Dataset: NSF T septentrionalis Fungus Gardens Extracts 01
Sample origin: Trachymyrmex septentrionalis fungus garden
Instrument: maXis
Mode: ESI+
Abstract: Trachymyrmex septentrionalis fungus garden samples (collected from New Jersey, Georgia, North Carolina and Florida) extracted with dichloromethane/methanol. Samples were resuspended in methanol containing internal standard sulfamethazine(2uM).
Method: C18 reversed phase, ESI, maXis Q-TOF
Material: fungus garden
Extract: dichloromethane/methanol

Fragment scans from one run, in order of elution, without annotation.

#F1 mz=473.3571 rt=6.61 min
(181.1696 12%)
(184.0984 9%)
(184.1732 13%)
(188.1615 10%)
(194.1589 9%)
(198.1848 100%)
(199.1882 40%)
(201.1202 10%)
(202.1081 9%)
(212.1644 33%)
(216.1879 9%)
(222.1771 11%)
(228.0599 10%)
(230.1724 68%)
(231.1767 22%)
(240.1573 47%)
(240.1912 34%)
(258.1683 57%)
(258.2079 19%)
(259.1684 13%)
(268.1912 36%)
(269.1884 17%)
(275.1970 21%)
(276.1756 26%)
(282.2767 12%)
(286.2030 20%)
(294.1891 10%)
(299.2597 11%)
(303.2286 17%)
(310.1837 9%)
(341.0500 9%)
(357.1078 9%)
(365.8437 9%)
(458.3261 9%)
(471.3946 16%)
(473.3562 10%)

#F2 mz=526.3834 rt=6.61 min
(194.1559 4%)
(208.1683 6%)
(212.1631 14%)
(217.1562 28%)
(220.1035 4%)
(222.1514 8%)
(226.1795 21%)
(229.1022 4%)
(230.1705 5%)
(240.1590 54%)
(241.1614 6%)
(254.1746 65%)
(258.1700 12%)
(264.2313 24%)
(265.2377 5%)
(272.1835 15%)
(276.1794 5%)
(282.2418 100%)
(283.2451 22%)
(284.1207 4%)
(290.1978 4%)
(291.1096 3%)
(310.2371 17%)
(311.2468 4%)
(371.1424 6%)
(385.1622 5%)
(411.3324 4%)
(423.3582 3%)
(424.3095 4%)
(425.3487 9%)
(511.3360 12%)
(524.4103 4%)

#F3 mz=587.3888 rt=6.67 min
(179.1406 5%)
(196.0968 5%)
(196.1675 5%)
(204.1046 3%)
(214.1089 4%)
(220.1662 5%)
(238.1807 46%)
(239.1832 10%)
(240.1583 4%)
(240.1979 8%)
(241.0541 4%)
(242.1821 3%)
(256.1901 15%)
(258.2063 6%)
(266.1778 40%)
(267.1789 5%)
(268.1904 46%)
(269.1975 10%)
(272.1813 4%)
(284.1867 100%)
(285.1905 23%)
(286.1999 45%)
(287.2055 8%)
(302.1931 9%)
(304.2139 6%)
(310.1348 3%)
(354.2972 4%)
(551.3633 4%)
(569.3807 4%)

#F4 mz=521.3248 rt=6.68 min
(179.0375 6%)
(184.0735 10%)
(190.0191 3%)
(192.0353 4%)
(239.2363 11%)
(256.2635 100%)
(257.2659 16%)
(298.2733 5%)
(388.2819 4%)
(398.2695 5%)
(521.3178 8%)

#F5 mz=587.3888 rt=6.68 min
(179.1440 10%)
(180.1438 5%)
(196.1722 4%)
(214.1054 4%)
(222.1877 3%)
(238.1785 51%)
(239.1838 7%)
(240.1942 7%)
(241.2000 3%)
(242.1721 7%)
(256.1895 16%)
(258.2049 6%)
(266.1741 45%)
(267.1785 10%)
(268.1895 26%)
(269.1910 4%)
(284.1850 100%)
(285.1873 10%)
(286.1997 39%)
(287.2071 8%)
(292.1967 3%)
(298.1959 4%)
(302.1977 12%)
(304.2133 6%)
(391.2414 4%)
(417.2397 3%)
(457.1861 3%)

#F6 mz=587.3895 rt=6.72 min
(179.1438 8%)
(181.1596 7%)
(220.1696 4%)
(238.1800 41%)
(239.1831 5%)
(240.1947 15%)
(242.1745 4%)
(256.1908 21%)
(258.2065 10%)
(266.1746 53%)
(267.1789 8%)
(268.1901 59%)
(269.1931 9%)
(284.1854 100%)
(285.1887 18%)
(286.2004 69%)
(287.2036 14%)
(302.1965 8%)
(304.2115 14%)
(391.2433 6%)
(415.2426 3%)
(569.3777 5%)

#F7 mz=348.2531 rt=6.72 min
(171.1156 78%)
(213.1612 56%)
(214.1688 96%)
(231.1768 100%)
(237.1248 51%)
(249.2336 33%)
(258.0649 52%)
(302.2402 39%)
(304.1705 54%)
(318.2826 43%)
(319.1003 54%)
(321.1042 46%)

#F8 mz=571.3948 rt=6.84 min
(166.0877 6%)
(196.0977 52%)
(197.1003 4%)
(214.1073 100%)
(215.1109 12%)
(232.1182 56%)
(233.1194 7%)
(294.2792 4%)
(499.3510 6%)

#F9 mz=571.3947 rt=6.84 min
(166.0878 11%)
(196.0966 54%)
(197.1001 8%)
(214.1075 100%)
(215.1108 12%)
(232.1174 53%)
(233.1215 5%)

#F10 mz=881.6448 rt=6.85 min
(425.3713 100%)
(426.3751 25%)
(427.3650 24%)
(428.3679 4%)
(453.3767 7%)

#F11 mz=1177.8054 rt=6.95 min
(258.2066 14%)
(268.1905 11%)
(286.2013 69%)
(287.2034 12%)
(304.2126 74%)
(305.2161 12%)
(306.2148 3%)
(391.2425 9%)
(453.3819 3%)
(571.3967 34%)
(572.4005 11%)
(581.3783 3%)
(589.4049 100%)
(590.4091 30%)
(591.4081 7%)
(611.3850 7%)
(621.3714 28%)
(622.3732 6%)
(640.4850 6%)

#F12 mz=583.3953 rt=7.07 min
(166.0881 7%)
(196.0974 75%)
(197.1017 7%)
(214.1077 100%)
(215.1118 13%)
(232.1183 50%)
(233.1219 6%)
(235.2050 10%)
(236.2091 3%)
(254.0990 4%)
(306.2789 10%)
(308.2937 8%)
(350.2670 16%)
(352.2841 4%)
(513.3702 10%)
(563.3636 4%)
(581.3748 6%)

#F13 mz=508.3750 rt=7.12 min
(179.1413 4%)
(182.1902 5%)
(196.1698 8%)
(208.1682 8%)
(217.1548 4%)
(239.2130 20%)
(264.2318 100%)
(265.2355 13%)
(282.2423 47%)
(283.2484 9%)
(285.2157 17%)
(286.2201 4%)
(292.2293 13%)
(310.2389 11%)
(367.2966 30%)
(368.2950 9%)
(377.3141 13%)
(480.3800 4%)

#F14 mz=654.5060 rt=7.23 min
(254.1762 10%)
(258.1700 11%)
(268.1921 8%)
(272.1865 22%)
(282.2805 18%)
(286.2026 14%)
(310.2751 18%)
(311.2772 4%)
(335.3041 11%)
(349.3231 11%)
(350.3231 5%)
(365.3186 5%)
(369.3111 49%)
(370.3151 13%)
(381.3132 62%)
(382.3139 17%)
(383.3265 69%)
(384.3297 14%)
(395.3271 95%)
(396.3305 22%)
(397.3422 19%)
(398.3474 8%)
(409.3426 25%)
(410.3445 11%)
(418.2879 5%)
(432.3083 7%)
(456.3419 15%)
(457.3493 4%)
(470.3594 9%)
(481.3250 4%)
(484.3733 7%)
(495.3442 5%)
(619.4625 4%)
(636.4931 16%)
(637.4980 9%)
(654.5051 100%)

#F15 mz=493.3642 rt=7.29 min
(176.1078 7%)
(193.1343 100%)
(194.1374 11%)
(211.1440 11%)
(257.1507 22%)

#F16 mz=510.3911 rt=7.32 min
(172.1337 5%)
(181.1597 15%)
(182.1621 3%)
(193.1323 10%)
(198.1856 5%)
(217.1553 4%)
(239.2114 19%)
(240.2139 6%)
(257.1487 5%)
(266.2480 100%)
(267.2517 16%)
(284.2593 54%)
(285.2178 26%)
(285.2624 10%)
(286.2212 3%)
(294.2427 12%)
(312.2526 14%)
(369.3118 41%)
(370.3146 11%)
(482.3981 6%)
(507.3272 7%)
(508.3315 4%)

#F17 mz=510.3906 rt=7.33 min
(172.1354 6%)
(181.1590 11%)
(182.1576 4%)
(193.1332 7%)
(198.1851 5%)
(211.1457 3%)
(239.2122 25%)
(257.1501 4%)
(266.2482 100%)
(267.2071 7%)
(267.2520 19%)
(284.2579 54%)
(285.2184 25%)
(285.2595 6%)
(286.2189 4%)
(294.2421 19%)
(312.2548 12%)
(369.3118 47%)
(370.3127 8%)
(409.3098 4%)
(482.3960 8%)
(507.3297 6%)
(508.3372 4%)

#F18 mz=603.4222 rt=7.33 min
(181.1578 5%)
(196.1005 3%)
(214.1086 3%)
(232.1161 3%)
(240.1973 22%)
(241.2004 5%)
(250.1820 5%)
(258.2066 17%)
(259.2109 5%)
(268.1927 31%)
(269.2057 3%)
(282.2067 67%)
(283.2122 13%)
(286.2014 29%)
(287.2067 6%)
(300.2168 100%)
(301.2218 19%)
(318.2296 13%)
(319.2292 4%)
(376.2847 7%)
(405.2591 5%)
(429.2570 5%)

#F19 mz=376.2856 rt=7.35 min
(171.1158 89%)
(172.1268 50%)
(183.1550 67%)
(210.0892 61%)
(230.1572 100%)
(248.1159 47%)
(250.1850 64%)
(254.1034 21%)
(288.0649 29%)
(296.1909 49%)
(299.0403 46%)
(299.1771 24%)
(329.1467 36%)
(330.2887 36%)
(331.1548 23%)
(331.2931 43%)
(332.2047 59%)
(344.1055 35%)
(347.2417 45%)
(354.2072 34%)
(358.0851 34%)
(368.3462 46%)
(372.2129 28%)

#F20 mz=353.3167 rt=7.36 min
(177.1654 7%)
(189.1030 7%)
(193.1972 4%)
(194.1104 9%)
(194.1854 6%)
(209.1996 3%)
(210.2000 7%)
(219.2153 28%)
(220.2160 12%)
(223.2066 5%)
(237.2214 100%)
(237.2647 7%)
(238.2230 11%)
(238.2616 3%)
(262.1455 7%)
(267.1010 8%)
(273.1956 5%)
(286.0344 5%)
(302.0503 4%)
(308.1615 6%)
(308.2956 88%)
(309.2993 35%)
(310.2981 7%)
(312.1184 7%)
(336.3285 9%)
(336.3529 6%)
(338.3414 7%)
(350.2444 4%)
(351.1850 8%)

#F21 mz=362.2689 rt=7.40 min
(166.9905 33%)
(171.1204 19%)
(182.1014 14%)
(182.1481 18%)
(183.0789 17%)
(183.1037 26%)
(190.1230 17%)
(196.1693 17%)
(204.1006 28%)
(205.1627 12%)
(236.2024 100%)
(237.2055 27%)
(250.1613 13%)
(252.2371 30%)
(260.0178 42%)
(263.1815 15%)
(270.1191 18%)
(279.1613 10%)
(280.1619 26%)
(282.2766 12%)
(283.2636 13%)
(286.0350 53%)
(288.1444 9%)
(302.2654 12%)
(310.2109 12%)
(315.1991 33%)
(328.2202 18%)
(329.1731 16%)
(330.0945 17%)
(333.2316 15%)
(337.2299 17%)
(345.2349 10%)
(350.2354 16%)
(360.3704 30%)
(360.4276 14%)
(362.2719 98%)

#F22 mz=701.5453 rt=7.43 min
(362.2670 100%)
(363.2714 20%)
(375.2991 11%)

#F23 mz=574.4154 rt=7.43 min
(166.0862 8%)
(178.0858 11%)
(196.0980 100%)
(197.1017 7%)
(198.1011 4%)
(214.1084 59%)
(215.1134 6%)
(232.1172 23%)
(233.1186 7%)
(238.1784 3%)
(239.1870 4%)
(267.1779 4%)
(268.1843 4%)
(269.1944 4%)
(286.2003 4%)
(294.1683 27%)
(296.2949 10%)
(306.1683 13%)
(313.1703 3%)
(320.1843 12%)
(324.1751 3%)
(342.3002 4%)
(404.2793 5%)
(501.3652 20%)
(502.3716 7%)

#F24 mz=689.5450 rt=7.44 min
(308.2960 14%)
(336.2898 21%)
(348.2512 8%)
(350.2667 59%)
(351.2704 11%)
(362.2668 100%)
(363.2729 17%)

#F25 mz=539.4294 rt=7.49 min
(196.1152 3%)
(225.1776 3%)
(240.1740 3%)
(243.0323 3%)
(253.1941 3%)
(281.2077 100%)
(282.2170 8%)
(283.2609 15%)
(284.1803 3%)
(300.2872 3%)
(306.2407 3%)
(340.3195 42%)
(341.3288 7%)
(366.3459 6%)
(384.3487 3%)
(393.2924 3%)
(402.2544 3%)
(411.3692 3%)
(439.3871 5%)

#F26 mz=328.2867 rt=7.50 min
(193.1930 20%)
(194.2042 7%)
(198.2156 13%)
(208.2062 5%)
(210.2222 37%)
(211.2068 89%)
(212.2140 33%)
(242.2145 13%)
(264.2718 10%)
(282.1541 8%)
(282.2814 100%)
(282.7140 8%)
(283.2828 28%)
(284.2865 5%)
(296.3333 7%)
(308.2047 6%)
(325.2241 5%)

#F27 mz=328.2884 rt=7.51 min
(193.1964 17%)
(198.2197 6%)
(208.2051 4%)
(210.2229 20%)
(211.2062 86%)
(212.2129 10%)
(228.2338 5%)
(282.2817 100%)
(283.2860 21%)
(284.2799 4%)
(326.2971 5%)
(326.3799 4%)

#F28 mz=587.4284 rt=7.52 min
(178.0883 8%)
(180.1245 3%)
(194.1169 11%)
(196.0982 100%)
(197.0980 17%)
(208.2007 4%)
(214.1081 79%)
(215.1115 12%)
(216.1131 4%)
(216.1459 4%)
(224.1349 3%)
(228.1199 6%)
(232.1202 60%)
(233.1230 9%)
(243.1515 4%)
(260.1451 4%)
(261.1521 7%)
(284.1887 6%)
(306.1770 4%)
(310.3125 8%)
(311.3163 5%)
(313.1814 6%)
(328.2852 7%)
(338.3126 4%)
(338.3684 4%)
(356.3278 4%)
(357.3185 5%)
(398.3301 8%)
(403.3647 4%)
(483.3658 4%)
(515.3855 32%)
(516.3884 4%)
(551.4093 6%)
(569.4191 16%)
(570.4082 4%)
(585.3759 3%)

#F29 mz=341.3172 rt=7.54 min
(178.0790 8%)
(198.2205 31%)
(199.2211 5%)
(207.2126 18%)
(208.1816 8%)
(219.2108 5%)
(225.2194 46%)
(226.2264 14%)
(242.2471 5%)
(259.0365 6%)
(261.0295 9%)
(288.2659 6%)
(296.2964 100%)
(297.3093 10%)
(322.3560 9%)
(324.2961 5%)

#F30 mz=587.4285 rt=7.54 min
(166.0869 9%)
(167.0901 3%)
(180.1035 44%)
(181.1060 3%)
(196.0982 54%)
(197.1014 7%)
(210.1136 12%)
(214.1082 100%)
(215.1100 6%)
(228.1240 40%)
(229.1298 5%)
(232.1193 51%)
(233.1276 8%)
(237.2227 4%)
(242.1453 4%)
(246.1351 17%)
(260.1563 3%)
(286.2057 3%)
(328.2928 6%)
(338.2997 3%)
(502.3128 4%)
(532.4333 4%)

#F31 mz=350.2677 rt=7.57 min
(163.0553 16%)
(175.1524 15%)
(181.9897 21%)
(220.1744 11%)
(235.2071 34%)
(236.2375 13%)
(253.2377 13%)
(280.1713 21%)
(285.1983 11%)
(288.1901 19%)
(290.1894 15%)
(302.1800 9%)
(303.2089 12%)
(305.1972 9%)
(306.2836 29%)
(307.2816 7%)
(310.2062 20%)
(313.1757 6%)
(320.2157 17%)
(325.2244 18%)
(335.2869 12%)
(339.2460 20%)
(342.2393 15%)
(347.2550 16%)
(347.3518 7%)
(348.2818 15%)
(350.2665 100%)

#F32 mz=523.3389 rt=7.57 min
(179.1458 4%)
(192.1749 4%)
(193.1417 4%)
(196.0965 4%)
(207.1507 12%)
(212.1646 23%)
(220.1718 14%)
(222.1471 5%)
(222.1850 8%)
(225.1603 5%)
(240.1603 100%)
(241.1597 4%)
(242.1661 3%)
(248.1636 35%)
(250.1724 5%)
(254.1822 5%)
(258.1711 33%)
(259.1750 6%)
(266.1768 18%)
(268.1897 12%)
(271.1683 11%)
(276.1771 4%)
(408.2491 3%)
(436.3079 4%)
(521.3405 14%)
(523.3441 3%)

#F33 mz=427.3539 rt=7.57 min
(167.9953 10%)
(234.0480 4%)
(262.0360 100%)
(263.0406 10%)
(264.0258 4%)
(282.2789 14%)
(366.3051 8%)
(408.3377 6%)
(425.3498 14%)

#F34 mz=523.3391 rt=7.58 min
(176.1040 9%)
(192.1736 18%)
(193.1347 30%)
(194.1475 16%)
(196.0976 13%)
(202.1209 10%)
(202.1637 13%)
(207.1514 17%)
(212.1631 39%)
(222.1482 21%)
(225.1672 11%)
(240.1597 100%)
(241.1672 17%)
(248.1617 53%)
(249.1707 22%)
(250.1773 12%)
(257.1485 14%)
(258.1680 85%)
(259.1740 22%)
(266.1735 16%)
(266.2420 11%)
(267.1849 10%)
(268.1985 28%)
(271.1591 10%)
(282.1695 15%)
(285.2592 14%)
(342.2355 12%)
(366.2328 15%)
(367.2327 13%)
(383.3236 15%)
(384.2479 19%)
(390.2384 14%)
(402.2517 19%)
(408.2425 32%)
(521.3507 47%)
(521.4620 9%)

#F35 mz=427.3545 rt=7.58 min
(167.9949 7%)
(175.1180 13%)
(182.1216 7%)
(188.0810 7%)
(192.0985 7%)
(193.0983 5%)
(216.0539 5%)
(217.1597 7%)
(224.1516 4%)
(228.0584 5%)
(230.0682 5%)
(234.0389 8%)
(246.0664 5%)
(250.2103 6%)
(251.2410 4%)
(262.0361 100%)
(263.0345 6%)
(268.2676 4%)
(282.2775 12%)
(283.2744 4%)
(299.2033 5%)
(314.1782 4%)
(320.3085 4%)
(322.2763 5%)
(322.3056 7%)
(344.0849 5%)
(345.2898 7%)
(365.3142 8%)
(366.2985 9%)
(368.3309 5%)
(368.4272 5%)
(370.2835 5%)
(407.3317 6%)
(408.3351 7%)
(409.2319 5%)
(425.3478 37%)

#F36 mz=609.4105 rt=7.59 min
(350.2659 12%)
(364.2817 3%)
(378.2979 16%)
(379.3026 3%)
(420.3089 12%)
(421.3148 3%)
(480.3284 22%)
(481.3293 5%)
(504.3282 5%)
(591.3990 100%)
(592.4055 36%)
(593.4081 5%)
(609.4099 66%)

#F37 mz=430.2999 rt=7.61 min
(167.9943 13%)
(177.1281 8%)
(191.1441 12%)
(191.1797 31%)
(192.1449 9%)
(195.1418 8%)
(205.1904 17%)
(207.1039 8%)
(215.2068 10%)
(220.1555 9%)
(224.2061 8%)
(233.1904 36%)
(234.0425 13%)
(234.1944 11%)
(238.1813 7%)
(250.2262 9%)
(251.2014 73%)
(252.2129 19%)
(262.0382 71%)
(263.0447 9%)
(264.0344 20%)
(271.2163 16%)
(272.2531 10%)
(282.2787 16%)
(286.2070 8%)
(299.2032 29%)
(300.2078 23%)
(304.2591 16%)
(322.2755 100%)
(323.2763 33%)
(326.9710 11%)
(352.2628 11%)
(353.2693 9%)
(370.2799 34%)
(371.2766 14%)
(396.2898 7%)

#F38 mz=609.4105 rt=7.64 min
(254.1010 31%)
(255.1054 4%)
(378.2991 100%)
(379.3029 28%)
(380.3035 4%)
(412.2744 5%)
(609.4100 4%)

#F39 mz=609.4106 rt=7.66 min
(254.1003 31%)
(255.1035 4%)
(378.2984 100%)
(379.3013 23%)
(609.4120 4%)

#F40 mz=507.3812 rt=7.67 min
(176.1079 10%)
(193.1345 100%)
(194.1379 9%)
(211.1441 12%)
(257.1509 27%)
(258.1560 4%)
